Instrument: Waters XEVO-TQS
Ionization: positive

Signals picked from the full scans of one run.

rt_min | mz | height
3.62 | 247.136 | 3.4e6
3.62 | 363.817 | 3.0e6
3.62 | 246.688 | 2.9e6
3.62 | 344.872 | 2.8e6
3.62 | 247.264 | 2.7e6
3.62 | 366.569 | 2.6e6
3.62 | 246.880 | 2.6e6
3.62 | 247.072 | 2.3e6
3.62 | 149.656 | 2.2e6
3.62 | 364.073 | 2.2e6
3.62 | 364.137 | 2.2e6
3.62 | 344.936 | 2.1e6
3.62 | 363.497 | 2.0e6
3.62 | 422.382 | 1.8e6
3.62 | 336.807 | 1.5e6
3.62 | 336.743 | 1.1e6
3.68 | 344.808 | 3.3e6
3.68 | 344.616 | 2.9e6
3.68 | 247.008 | 2.6e6
3.68 | 363.753 | 2.5e6
3.68 | 149.976 | 2.4e6
3.68 | 345.064 | 2.3e6
3.68 | 364.009 | 2.1e6
3.68 | 345.128 | 1.9e6
3.68 | 165.145 | 1.9e6
3.68 | 428.910 | 1.7e6
3.68 | 141.015 | 1.2e6
3.68 | 194.076 | 1.1e6
3.73 | 246.944 | 2.5e6
3.73 | 179.994 | 2.3e6
3.73 | 366.505 | 1.8e6
3.73 | 428.654 | 1.7e6
3.73 | 147.096 | 1.7e6
3.78 | 337.255 | 2.5e6
3.78 | 344.744 | 2.5e6
3.78 | 124.310 | 1.9e6
3.78 | 147.032 | 1.8e6
3.78 | 294.244 | 1.5e6
3.78 | 492.979 | 1.2e6
3.78 | 274.978 | 1.2e6
3.83 | 252.384 | 1.8e6
3.83 | 163.609 | 1.7e6
3.83 | 363.945 | 1.7e6
3.83 | 361.769 | 1.6e6
3.89 | 118.806 | 2.6e6
3.89 | 137.239 | 2.3e6
3.89 | 150.168 | 2.1e6
3.89 | 250.528 | 1.8e6
3.89 | 149.720 | 1.5e6
3.89 | 118.678 | 1.4e6
3.89 | 253.088 | 1.4e6
3.94 | 363.689 | 2.4e6
3.94 | 246.752 | 1.7e6
3.94 | 233.823 | 1.5e6
3.94 | 304.548 | 1.2e6
3.94 | 269.666 | 1.1e6
3.99 | 345.000 | 2.1e6
3.99 | 279.330 | 1.8e6
3.99 | 146.648 | 1.4e6
3.99 | 367.209 | 1.3e6
4.04 | 394.732 | 2.8e6
4.04 | 137.175 | 2.7e6
4.04 | 422.254 | 2.6e6
4.04 | 227.742 | 2.3e6
4.04 | 165.017 | 1.5e6
4.04 | 146.712 | 1.3e6
4.04 | 294.948 | 1.3e6
4.10 | 395.116 | 3.1e6
4.10 | 136.727 | 2.8e6
4.10 | 136.599 | 2.4e6
4.10 | 395.372 | 1.6e6
4.10 | 304.996 | 1.5e6
4.10 | 345.960 | 1.5e6
4.10 | 361.961 | 1.5e6
4.10 | 121.750 | 1.4e6
4.10 | 268.065 | 1.4e6
4.10 | 164.185 | 1.3e6
4.10 | 334.439 | 1.2e6
4.15 | 422.062 | 3.2e6
4.15 | 358.633 | 2.7e6
4.15 | 336.807 | 2.3e6
4.15 | 395.308 | 2.3e6
4.15 | 250.336 | 1.4e6
4.15 | 305.188 | 1.2e6
4.20 | 136.407 | 3.7e6
4.20 | 227.806 | 2.3e6
4.20 | 180.186 | 2.1e6
4.20 | 385.707 | 2.1e6
4.20 | 294.180 | 1.5e6
4.20 | 166.809 | 1.3e6
4.20 | 313.829 | 1.2e6
4.20 | 294.628 | 1.1e6
4.20 | 120.150 | 1.1e6
4.26 | 167.065 | 1.7e6
4.26 | 224.030 | 1.4e6
4.26 | 395.500 | 1.1e6
4.26 | 428.718 | 8.6e5
4.31 | 136.983 | 3.8e6
4.31 | 136.791 | 3.1e6
4.31 | 179.674 | 1.9e6
4.31 | 119.254 | 1.8e6
4.31 | 252.576 | 1.5e6
4.31 | 359.401 | 1.4e6
4.31 | 279.778 | 9.8e5
4.36 | 136.855 | 3.4e6
4.36 | 334.055 | 2.3e6
4.36 | 395.756 | 1.9e6
4.36 | 139.095 | 1.2e6
4.36 | 119.894 | 1.2e6
4.36 | 164.953 | 1.2e6
4.41 | 137.047 | 3.0e6
4.41 | 137.111 | 3.0e6
4.41 | 163.737 | 1.7e6
4.41 | 251.040 | 1.6e6
4.41 | 329.702 | 1.3e6
4.41 | 223.838 | 1.2e6
4.41 | 178.778 | 1.1e6
4.47 | 136.919 | 3.2e6
4.47 | 119.190 | 1.9e6
4.47 | 493.107 | 1.9e6
4.47 | 164.633 | 1.5e6
4.47 | 119.958 | 1.5e6
4.47 | 386.219 | 1.4e6
4.47 | 166.745 | 1.4e6
4.47 | 336.871 | 1.4e6
4.47 | 120.214 | 1.1e6
4.52 | 135.447 | 2.3e6
4.52 | 430.254 | 1.7e6
4.52 | 253.088 | 1.6e6
4.52 | 136.471 | 1.5e6
4.52 | 146.776 | 1.4e6
4.52 | 233.887 | 1.3e6
4.57 | 359.273 | 2.2e6
4.57 | 346.024 | 1.4e6
4.57 | 466.225 | 9.5e5
4.62 | 386.027 | 2.4e6
4.62 | 118.742 | 1.7e6
4.62 | 121.814 | 1.7e6
4.62 | 304.356 | 1.6e6
4.62 | 294.884 | 1.4e6
4.62 | 343.911 | 1.4e6
4.62 | 297.060 | 1.4e6
4.62 | 147.160 | 1.2e6
4.68 | 228.062 | 2.9e6
4.68 | 429.934 | 2.1e6
4.68 | 137.303 | 2.1e6
4.68 | 136.535 | 1.5e6
4.68 | 250.528 | 1.4e6
4.68 | 233.567 | 1.4e6
4.68 | 146.904 | 1.3e6
4.68 | 252.512 | 1.3e6
4.68 | 421.486 | 9.5e5
4.73 | 180.250 | 1.6e6
4.73 | 163.865 | 1.5e6
4.73 | 179.994 | 1.4e6
4.73 | 170.906 | 1.2e6
4.78 | 136.663 | 2.6e6
4.78 | 386.155 | 2.4e6
4.78 | 385.835 | 1.7e6
4.78 | 430.318 | 1.5e6
4.84 | 358.889 | 3.4e6
4.84 | 358.761 | 3.1e6
4.84 | 364.073 | 1.8e6
4.84 | 145.240 | 1.5e6
4.84 | 287.843 | 1.4e6
4.84 | 146.840 | 1.1e6
4.84 | 366.441 | 1.1e6
4.89 | 359.017 | 3.1e6
4.89 | 227.934 | 2.4e6
4.89 | 121.878 | 2.3e6
4.89 | 144.472 | 1.9e6
4.89 | 252.896 | 1.5e6
4.89 | 288.227 | 9.9e5
4.94 | 251.104 | 1.5e6
4.94 | 333.735 | 1.3e6
4.94 | 345.832 | 1.3e6
4.94 | 138.839 | 1.2e6
4.94 | 293.924 | 1.1e6
4.99 | 422.510 | 2.7e6
4.99 | 429.550 | 2.3e6
4.99 | 422.382 | 1.9e6
4.99 | 358.505 | 1.9e6
4.99 | 147.032 | 1.7e6
4.99 | 347.688 | 1.5e6
4.99 | 500.916 | 1.5e6
4.99 | 431.151 | 1.4e6
4.99 | 279.970 | 1.3e6
4.99 | 294.948 | 1.1e6
4.99 | 314.853 | 1.0e6
4.99 | 315.941 | 1.0e6
5.05 | 386.283 | 1.9e6
5.05 | 252.832 | 1.9e6
5.05 | 122.070 | 1.8e6
5.05 | 364.137 | 1.6e6
5.05 | 493.043 | 1.5e6
5.05 | 374.954 | 1.3e6
5.05 | 120.086 | 1.2e6
5.05 | 228.318 | 1.1e6
5.10 | 337.255 | 1.4e6
5.10 | 250.656 | 1.4e6
5.10 | 364.009 | 1.3e6
5.10 | 375.082 | 1.3e6
5.10 | 330.022 | 9.6e5
5.10 | 456.689 | 8.9e5
5.15 | 429.806 | 1.8e6
5.15 | 337.959 | 1.4e6
5.15 | 430.766 | 1.3e6
5.15 | 374.890 | 1.1e6
5.20 | 358.569 | 2.4e6
5.20 | 457.073 | 1.5e6
5.20 | 278.498 | 1.3e6
5.20 | 457.009 | 1.0e6
5.26 | 385.579 | 1.8e6
5.26 | 288.739 | 1.7e6
5.26 | 121.622 | 1.2e6
5.26 | 279.330 | 1.2e6
5.26 | 329.830 | 1.1e6
5.26 | 345.960 | 8.7e5
5.31 | 429.486 | 2.1e6
5.31 | 385.899 | 1.8e6
5.31 | 359.337 | 1.6e6
5.31 | 369.834 | 1.6e6
5.31 | 250.976 | 1.4e6
5.31 | 333.927 | 1.4e6
5.31 | 287.715 | 1.3e6
5.31 | 337.127 | 9.5e5
5.31 | 342.759 | 9.0e5
5.36 | 429.614 | 1.6e6
5.36 | 345.000 | 1.0e6
5.42 | 302.948 | 1.4e6
5.42 | 279.714 | 1.3e6
5.42 | 286.947 | 9.8e5
5.42 | 361.193 | 9.0e5
5.42 | 396.268 | 8.6e5
5.42 | 330.790 | 8.0e5
5.47 | 227.614 | 1.6e6
5.47 | 287.971 | 1.5e6
5.47 | 294.756 | 1.3e6
5.47 | 370.794 | 1.2e6
5.47 | 252.640 | 1.1e6
5.47 | 233.759 | 9.9e5
5.52 | 395.372 | 1.6e6
5.52 | 315.173 | 1.2e6
5.52 | 264.737 | 1.1e6
5.57 | 465.713 | 1.3e6
5.57 | 374.698 | 1.2e6
5.57 | 303.844 | 1.1e6
5.57 | 457.265 | 9.7e5
5.63 | 430.126 | 1.9e6
5.63 | 288.995 | 1.5e6
5.63 | 500.788 | 1.3e6
5.63 | 309.733 | 1.3e6
5.63 | 421.550 | 1.2e6
5.63 | 333.607 | 1.1e6
5.63 | 252.960 | 1.1e6
5.68 | 385.963 | 2.0e6
5.68 | 430.190 | 1.9e6
5.68 | 360.681 | 1.5e6
5.68 | 329.958 | 1.3e6
5.68 | 344.808 | 1.3e6
5.68 | 430.382 | 1.2e6
5.68 | 144.472 | 1.2e6
5.68 | 288.163 | 1.1e6
5.68 | 359.593 | 1.1e6
5.68 | 120.086 | 1.1e6
5.68 | 136.919 | 1.1e6
5.68 | 118.998 | 9.1e5
5.73 | 334.119 | 1.9e6
5.73 | 456.945 | 1.8e6
5.73 | 337.191 | 1.5e6
5.73 | 401.900 | 1.3e6
5.73 | 224.158 | 1.1e6
5.73 | 288.227 | 1.1e6
5.73 | 527.862 | 8.6e5
5.73 | 313.829 | 8.5e5
5.78 | 227.998 | 2.1e6
5.78 | 333.991 | 1.8e6
5.78 | 264.801 | 1.5e6
5.78 | 309.989 | 1.1e6
5.78 | 180.058 | 9.1e5
5.84 | 358.825 | 2.9e6
5.84 | 385.515 | 2.6e6
5.84 | 359.145 | 2.6e6
5.84 | 429.742 | 2.0e6
5.84 | 429.678 | 1.9e6
5.84 | 334.183 | 1.5e6
5.84 | 268.898 | 1.1e6
5.84 | 226.078 | 1.0e6
5.84 | 279.906 | 9.8e5
5.84 | 250.848 | 8.3e5
5.89 | 430.254 | 1.4e6
5.89 | 119.830 | 1.3e6
5.89 | 430.574 | 1.1e6
5.89 | 372.842 | 1.0e6
5.89 | 288.099 | 1.0e6
5.89 | 408.109 | 9.2e5
5.89 | 286.883 | 7.4e5
5.94 | 358.697 | 2.8e6
5.94 | 264.673 | 1.5e6
5.94 | 288.931 | 1.2e6
5.94 | 337.255 | 1.1e6
6.00 | 386.219 | 1.9e6
6.00 | 358.441 | 1.6e6
6.00 | 385.451 | 1.1e6
6.00 | 359.529 | 8.5e5
6.05 | 311.717 | 1.4e6
6.05 | 386.667 | 1.2e6
6.05 | 287.715 | 9.9e5
6.05 | 189.083 | 7.5e5
6.10 | 358.953 | 3.9e6
6.10 | 345.064 | 1.2e6
6.10 | 347.432 | 1.1e6
6.10 | 277.986 | 1.0e6
6.10 | 250.912 | 1.0e6
6.10 | 359.721 | 1.0e6
6.10 | 330.534 | 8.5e5
6.10 | 363.817 | 8.1e5
6.15 | 359.081 | 2.6e6
6.15 | 363.689 | 1.4e6
6.15 | 146.840 | 1.4e6
6.15 | 315.109 | 1.3e6
6.15 | 276.962 | 1.3e6
6.15 | 311.973 | 1.2e6
6.15 | 421.806 | 1.2e6
6.15 | 139.927 | 1.0e6
6.15 | 144.536 | 1.0e6
6.15 | 386.603 | 9.9e5
6.15 | 431.023 | 8.7e5
6.15 | 360.745 | 8.6e5
6.21 | 343.719 | 1.5e6
6.21 | 336.679 | 1.5e6
6.21 | 287.011 | 1.4e6
6.21 | 260.833 | 8.7e5
6.26 | 286.819 | 1.8e6
6.26 | 361.001 | 1.8e6
6.26 | 385.643 | 1.8e6
6.26 | 250.720 | 1.4e6
6.26 | 302.116 | 1.2e6
6.26 | 235.807 | 9.1e5
6.31 | 348.136 | 3.0e6
6.31 | 227.870 | 1.9e6
6.31 | 430.446 | 1.7e6
6.31 | 360.937 | 1.6e6
6.31 | 139.735 | 1.4e6
6.31 | 288.803 | 1.2e6
6.31 | 364.009 | 1.2e6
6.31 | 370.858 | 9.5e5
6.31 | 233.631 | 9.4e5
6.31 | 333.799 | 9.2e5
6.31 | 387.051 | 8.0e5
6.36 | 315.045 | 1.8e6
6.36 | 407.917 | 1.5e6
6.36 | 333.863 | 1.1e6
6.36 | 386.283 | 1.0e6
6.36 | 313.573 | 1.0e6
6.36 | 314.661 | 9.5e5
6.36 | 144.472 | 9.1e5
6.36 | 302.052 | 8.2e5
6.36 | 431.086 | 7.0e5
6.42 | 314.789 | 1.6e6
6.42 | 408.301 | 8.7e5
6.47 | 314.021 | 1.8e6
6.47 | 457.009 | 1.7e6
6.47 | 363.881 | 1.5e6
6.47 | 429.486 | 1.3e6
6.47 | 361.129 | 1.2e6
6.47 | 500.916 | 1.2e6
6.47 | 425.838 | 9.9e5
6.52 | 429.998 | 2.2e6
6.52 | 279.970 | 1.9e6
6.52 | 386.091 | 1.6e6
6.52 | 139.863 | 1.4e6
6.52 | 140.055 | 1.3e6
6.52 | 363.753 | 1.3e6
6.52 | 144.536 | 1.2e6
6.52 | 364.137 | 1.1e6
6.52 | 331.174 | 1.1e6
6.52 | 262.753 | 1.0e6
6.52 | 263.137 | 9.8e5
6.52 | 262.625 | 8.1e5
6.58 | 348.072 | 2.5e6
6.58 | 288.867 | 1.5e6
6.58 | 277.922 | 1.1e6
6.58 | 223.838 | 1.1e6
6.58 | 430.766 | 7.6e5
6.58 | 430.831 | 7.1e5
6.58 | 329.830 | 6.8e5
6.63 | 228.318 | 1.6e6
6.63 | 345.960 | 1.4e6
6.63 | 363.817 | 1.1e6
6.63 | 456.817 | 9.6e5
6.63 | 430.638 | 9.3e5
6.63 | 395.308 | 8.9e5
6.68 | 429.934 | 2.3e6
6.68 | 289.187 | 1.5e6
6.68 | 330.727 | 1.2e6
6.68 | 223.710 | 1.1e6
6.68 | 360.617 | 1.1e6
6.68 | 260.769 | 1.1e6
6.68 | 333.927 | 1.0e6
